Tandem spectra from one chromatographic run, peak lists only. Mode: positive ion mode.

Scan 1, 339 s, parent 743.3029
strong (>30%): 383.1465
medium (5-30%): 207.1016 208.1051 384.1499 401.1569
weak (<5%): 209.1072 312.1111 380.1379 385.1518

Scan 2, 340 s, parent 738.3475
strong (>30%): 207.1017
medium (5-30%): 208.1051 383.1466

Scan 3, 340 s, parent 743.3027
strong (>30%): 383.1465
medium (5-30%): 207.1017 208.1049 384.1500 401.1567
weak (<5%): 209.1077 312.1115 385.1543

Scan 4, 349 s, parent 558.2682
strong (>30%): 193.0861
medium (5-30%): 181.0862 194.0900
weak (<5%): 161.0603 167.0699 182.0894 385.1659

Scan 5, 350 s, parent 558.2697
strong (>30%): 193.0863
medium (5-30%): 181.0863 194.0898
weak (<5%): 161.0609

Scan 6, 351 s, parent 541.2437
strong (>30%): 193.0861
medium (5-30%): 181.0858 194.0894
weak (<5%): 133.0653 161.0605 167.0709 182.0892

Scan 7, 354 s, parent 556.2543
strong (>30%): 319.1178 385.1645
medium (5-30%): 167.0706 181.0864 193.0862 320.1197 353.1389 386.1679
weak (<5%): 153.0543 168.0743 321.1139 354.1457 370.1418 387.1714

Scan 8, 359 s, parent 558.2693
strong (>30%): 193.0861 319.1181 385.1645
medium (5-30%): 167.0700 181.0857 194.0920 207.1015 353.1399 370.1427 386.1677 387.1776
weak (<5%): 153.0518 309.1266 310.1369 320.1228 321.1183 330.1160 337.1110

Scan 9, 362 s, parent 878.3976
strong (>30%): 308.1262
medium (5-30%): 309.1295 326.1366
weak (<5%): 310.1317 327.1396 593.2617

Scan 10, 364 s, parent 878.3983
strong (>30%): 308.1261
medium (5-30%): 309.1292 326.1366
weak (<5%): 310.1320 327.1399 593.2632

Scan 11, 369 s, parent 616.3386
strong (>30%): 286.1439
medium (5-30%): 201.0541 287.1470
weak (<5%): 288.1504 308.1278 540.0049

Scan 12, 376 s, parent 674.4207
strong (>30%): 245.0824
medium (5-30%): 186.0697 201.0932 246.0878
weak (<5%): 142.0199 202.1012 247.0772

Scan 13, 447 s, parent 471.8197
strong (>30%): 184.0738
medium (5-30%): 124.9984 423.2970 441.3086 442.3174
weak (<5%): 185.0742

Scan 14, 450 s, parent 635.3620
strong (>30%): 313.2735
medium (5-30%): 139.0036 185.0444 213.0401 287.0737 314.2771 341.2693 617.3527 618.3513 635.3593
weak (<5%): 95.0862 109.1026 123.1164 143.0333 239.2362 257.2416 305.0867 315.2816

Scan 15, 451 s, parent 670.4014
strong (>30%): 313.2744 622.0300
medium (5-30%): 143.0328 185.0435 239.2372 305.0859 314.2759 363.0881 561.3285 617.3546 618.3597 623.0374 635.3641
weak (<5%): 184.0791 213.0430 287.0781 543.3152 636.3655

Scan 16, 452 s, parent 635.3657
strong (>30%): 313.2735
medium (5-30%): 213.0365 287.0772 314.2786 337.1075 617.3502 618.3528
weak (<5%): 185.0406 341.2659

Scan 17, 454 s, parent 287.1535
strong (>30%): 180.0809
medium (5-30%): 135.0458 143.0478 181.0892 201.0554
weak (<5%): 171.0439

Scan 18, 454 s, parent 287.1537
strong (>30%): 180.0806
medium (5-30%): 115.0531 135.0450 171.0447 173.0618 181.0901 198.1176 201.0556
weak (<5%): 285.1384

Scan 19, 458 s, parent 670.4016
strong (>30%): 184.0745 313.2740 617.3521 622.0317
medium (5-30%): 143.0345 185.0412 185.0796 213.0415 277.0916 287.0782 305.0874 314.2785 323.0947 363.0920 543.3187 561.3400 618.3645 635.3644

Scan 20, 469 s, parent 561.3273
strong (>30%): 313.2738
medium (5-30%): 139.0027 143.0335 157.0138 185.0448 213.0398 239.2380 287.0761 314.2776 525.3062 543.3152 544.3192
weak (<5%): 95.0871 109.1012 231.0514 315.2813 451.2687 561.3291

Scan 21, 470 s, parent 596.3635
strong (>30%): 313.2735
medium (5-30%): 185.0448 239.2376 314.2780 543.3168 561.3280
weak (<5%): 143.0340 203.0554 213.0400 231.0499 287.0761 305.0888 315.2818 441.2863 525.3042 544.3203 555.3147 562.3339

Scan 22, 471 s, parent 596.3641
strong (>30%): 313.2739
medium (5-30%): 143.0325 239.2386 314.2774 543.3144 561.3242
weak (<5%): 129.0174 133.0840 185.0444 203.0566 213.0418 240.2426 305.0860 427.1146 441.2849 525.3054 544.3228 562.3279

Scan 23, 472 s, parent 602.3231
strong (>30%): 133.0859 313.2747 555.3124 602.3248
medium (5-30%): 89.0595 177.1145 199.0561 271.0466 289.0534 363.0864 415.2532 437.2884 467.2578 509.2729 527.2840 556.3163 565.2989 583.4418

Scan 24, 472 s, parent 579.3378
strong (>30%): 313.2735 314.2783
medium (5-30%): 143.0312 185.0486 203.0567 239.2416 240.2399 257.2527 287.0742 525.3073 543.3217 576.4112 577.3730

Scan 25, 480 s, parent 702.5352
strong (>30%): 184.0734
medium (5-30%): 89.0600 133.0856 177.1123 702.5425
weak (<5%): 117.0928 183.2070 185.0702 503.2961 644.0060 685.5112 700.4569

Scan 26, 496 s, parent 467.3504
strong (>30%): 467.3503
medium (5-30%): 89.0599 133.0867
weak (<5%): 177.1103 465.3369

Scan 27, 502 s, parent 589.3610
strong (>30%): 313.2738 341.3039 571.3511
medium (5-30%): 139.0025 141.0546 143.0337 157.0149 157.0525 185.0458 203.0496 257.0549 259.0820 314.2759 342.3121 527.3605 572.3475 587.5461 589.3572

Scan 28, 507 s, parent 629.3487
strong (>30%): 629.3503
medium (5-30%): 133.0851 289.0536 341.3051 342.3119 583.3421
weak (<5%): 89.0573 177.1086 229.0316 317.0812 363.0931 381.2971 415.2521 495.2956 496.2949 537.3082 538.3132 584.3545

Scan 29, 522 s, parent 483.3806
strong (>30%): 483.3822
medium (5-30%): 481.3666
weak (<5%): 481.3094

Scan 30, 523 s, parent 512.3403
strong (>30%): 126.0374 296.1677 324.1991
medium (5-30%): 127.0403 297.1716 325.2063
weak (<5%): 89.0601 98.0049 128.0370 133.0883 144.0463 153.1249 163.1484 181.1614 298.1731

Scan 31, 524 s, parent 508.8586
strong (>30%): 126.0380 296.1681 324.1989
medium (5-30%): 127.0427 133.0856 177.1113 297.1718 325.2038
weak (<5%): 85.1033 89.0592 135.1177 171.1394 181.1591

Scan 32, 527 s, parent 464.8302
strong (>30%): 133.0822 377.2032 426.3788

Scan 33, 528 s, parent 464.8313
strong (>30%): 177.1093 416.2832

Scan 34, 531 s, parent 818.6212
strong (>30%): 133.0878 177.1127 184.0759 692.6640 693.6643 801.5805 818.6154
medium (5-30%): 89.0614 155.1858 211.2417 631.5618 694.6656

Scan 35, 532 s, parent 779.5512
strong (>30%): 184.0738 779.5489
medium (5-30%): 146.9829 721.4797
weak (<5%): 89.0593 185.0752 575.5001 597.4820 598.4904 722.4847

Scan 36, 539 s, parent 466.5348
strong (>30%): 466.5351
medium (5-30%): 133.0881

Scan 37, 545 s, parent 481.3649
strong (>30%): 481.3657
medium (5-30%): 479.3496

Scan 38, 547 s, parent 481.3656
strong (>30%): 481.3655
weak (<5%): 479.3587

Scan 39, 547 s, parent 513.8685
strong (>30%): 157.1229 205.0692

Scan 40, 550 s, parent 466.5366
strong (>30%): 466.5366
medium (5-30%): 357.2455

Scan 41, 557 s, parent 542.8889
strong (>30%): 126.0368 157.1257 324.1996
medium (5-30%): 181.1604

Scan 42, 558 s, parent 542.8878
strong (>30%): 126.0378 157.1212 324.1949 325.2021
medium (5-30%): 295.1869

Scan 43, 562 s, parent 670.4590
strong (>30%): 670.4547
medium (5-30%): 171.0986 313.1983 389.2519 447.3033 573.4841 575.5046 622.0250 667.4538
weak (<5%): 175.1385

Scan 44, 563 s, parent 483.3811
strong (>30%): 483.3778
medium (5-30%): 481.3630
weak (<5%): 480.5540

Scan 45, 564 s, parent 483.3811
strong (>30%): 483.3811
medium (5-30%): 481.3614

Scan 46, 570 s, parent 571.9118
strong (>30%): 99.0796 115.0763 147.1170 157.1234 205.0707 215.1652

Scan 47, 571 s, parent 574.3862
strong (>30%): 574.3863
weak (<5%): 157.1222

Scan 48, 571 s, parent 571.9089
strong (>30%): 102.0685 157.1237

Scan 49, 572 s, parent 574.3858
strong (>30%): 574.3878
weak (<5%): 157.1231 205.0694 553.8638

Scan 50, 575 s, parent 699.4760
strong (>30%): 699.4763
medium (5-30%): 102.0686 115.0765 124.0814 133.0889 146.0949 384.3307 389.2486 401.3514 505.3321 573.4879 575.4999 599.4976 601.5162 603.5359 621.4160 665.5944 679.4639

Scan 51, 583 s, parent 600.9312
strong (>30%): 124.0782 157.1221 205.0707 582.3864

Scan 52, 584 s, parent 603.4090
strong (>30%): 603.4090
medium (5-30%): 157.1222
weak (<5%): 124.0809 146.0944 601.3997

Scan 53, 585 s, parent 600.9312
strong (>30%): 99.0806 102.0655 157.1222 205.0700 365.1041

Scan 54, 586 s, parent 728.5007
strong (>30%): 728.4982
medium (5-30%): 102.0667 117.0912 124.0814 133.0890 146.0938 148.9952 168.1078 175.1332 177.1117 313.2024 337.1017 389.2531 447.2950 505.3322 603.5330 605.5473 621.4186

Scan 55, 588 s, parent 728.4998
strong (>30%): 728.4960
medium (5-30%): 117.0904 124.0809 146.0947 148.9979 168.1069 186.1231 337.1049 342.2175 389.2518 447.2897 505.3327 563.3822 599.5035 603.5331 604.5377 605.5461 621.4188

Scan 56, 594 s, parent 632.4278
strong (>30%): 632.4285
medium (5-30%): 157.1216
weak (<5%): 99.0802 102.0678 117.0916 124.0813 146.0947 168.1065 177.1135 447.2940 621.4177

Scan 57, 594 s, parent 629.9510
strong (>30%): 102.0681 124.0808 146.0957 157.1214 190.1172 628.1550 628.4099
medium (5-30%): 131.0925 133.0873 157.0862 175.1317 186.1247 371.2399 447.2904 505.3449 563.3738 627.9083

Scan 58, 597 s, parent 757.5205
strong (>30%): 184.0739 757.5165
medium (5-30%): 185.0769 631.5671
weak (<5%): 102.0680 117.0928 124.0813 133.0853 146.0944 233.1752 389.2521 447.2907 505.3328 563.3734 621.4192 632.5738 679.4574 755.4542

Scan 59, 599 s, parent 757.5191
strong (>30%): 184.0739 757.5189
medium (5-30%): 185.0759 631.5629
weak (<5%): 117.0924 124.0805 389.2510 505.3367 563.3779 679.4650 737.4967

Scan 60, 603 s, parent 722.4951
strong (>30%): 102.0677 117.0926 124.0829 133.0894 146.0943 148.9976 157.1044 168.1092 186.1247 190.1215 205.0684 389.2514 599.5064 601.5211 679.4677
medium (5-30%): 131.0882 563.3681 621.4178

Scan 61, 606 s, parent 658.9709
strong (>30%): 102.0735 117.0910 124.0839 133.0872 146.0941 149.0891 157.1232 166.0910 168.1076 175.1358 313.1997 380.2505 389.2519 447.2996 496.3377 505.3341 563.3722 621.4160

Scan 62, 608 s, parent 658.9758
strong (>30%): 102.0681 124.0829 146.0931 157.1214 175.1334 505.3272 563.3827

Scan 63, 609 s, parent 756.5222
strong (>30%): 184.0739
medium (5-30%): 102.0673 117.0917 124.0812 131.0903 146.0942 168.1073 175.1137 177.1113 190.1207 631.5646 632.5674 679.4680 737.5017
weak (<5%): 133.0843 185.0758 563.3778 621.4133

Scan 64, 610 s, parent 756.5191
strong (>30%): 184.0737
medium (5-30%): 102.0683 117.0924 124.0810 133.0854 146.0937 153.1020 168.1077 185.0764 190.1212 563.3775 631.5657 632.5718
weak (<5%): 80.0556 175.1297 186.1220 447.2944 505.3343

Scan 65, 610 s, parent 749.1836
strong (>30%): 102.0678 117.0902 124.0809 146.0941 148.9979 168.1083 175.1323 184.0733 505.3339 563.3735 603.5396 621.4153 737.4952
medium (5-30%): 133.0861 233.1724 447.2892 605.5479 746.8379

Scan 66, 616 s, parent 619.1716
strong (>30%): 477.9903 540.0063 558.0151
medium (5-30%): 331.9555 351.9607 393.9701 413.9778 415.9691 455.9858 457.9854 475.9953 541.0078
weak (<5%): 291.9413 352.9421 353.9542 391.9739 395.9621 494.0036

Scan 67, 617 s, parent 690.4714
strong (>30%): 690.4700
medium (5-30%): 575.5021 597.4868
weak (<5%): 133.0841 563.3787 573.4942 576.4938 621.4221

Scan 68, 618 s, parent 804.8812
strong (>30%): 102.0681 117.0908 146.0937 168.1075 184.0734 447.2970 563.3781
medium (5-30%): 124.0817 133.0870 175.1331 186.1235 190.1189 233.1764 505.3327 621.4191 679.4585 737.5049 795.5450

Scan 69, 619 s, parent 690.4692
strong (>30%): 690.4686
medium (5-30%): 146.0945 157.1231 205.0688 365.1048 573.4832 575.5082 679.4688
weak (<5%): 99.0816 117.0911 133.0842 177.1161 576.5160

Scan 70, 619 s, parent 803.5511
strong (>30%): 146.0949 184.0741
medium (5-30%): 102.0667 117.0910 124.0812 133.0865 157.1027 168.1074 175.1303 186.1254 389.2521 447.2943 505.3368 563.3778 621.4193 679.4590 737.5068 795.5515

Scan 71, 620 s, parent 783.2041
strong (>30%): 184.0737
medium (5-30%): 102.0678 117.0911 124.0807 131.0894 133.0873 146.0948 168.1091 177.1129 389.2518 409.2668 438.2863 447.2948 505.3352 563.3781 621.4185 679.4583 737.5041

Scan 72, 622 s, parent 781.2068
strong (>30%): 184.0744
medium (5-30%): 102.0681 117.0912 124.0819 133.0871 146.0944 148.9984 168.1070 177.1112 380.2455 409.2677 447.2945 505.3367 563.3766 621.4208 653.5530 679.4612 779.5522

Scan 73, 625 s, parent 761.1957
strong (>30%): 146.0938 184.0736
medium (5-30%): 102.0676 109.0764 117.0925 124.0804 133.0877 153.1006 168.1069 175.1163 185.0765 505.3367 621.4156 631.5656 632.5671 679.4631 758.5691 759.5822

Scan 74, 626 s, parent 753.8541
strong (>30%): 117.0912 124.0810 146.0948 184.0745 631.5679
medium (5-30%): 102.0660 153.1010 168.1074 186.1218 233.1768 389.2514 438.2881 447.2940 505.3319 563.3788 632.5687 679.4633 751.5270

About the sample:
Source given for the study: food metagenome
MS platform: maXis
Preparation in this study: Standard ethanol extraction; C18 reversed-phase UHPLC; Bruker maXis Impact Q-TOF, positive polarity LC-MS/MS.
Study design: Global FoodOmics survey of metabolites in many fruits and vegetables, extracted with ethanol. Each run is a different food item, with no experimental treatment groups, plus blanks and a standard mix.
Extract: ethanol
Method: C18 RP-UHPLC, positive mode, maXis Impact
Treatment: cooked
Material: mushroom
Dataset: GFOP - Food - Plate12 fruit vegetable
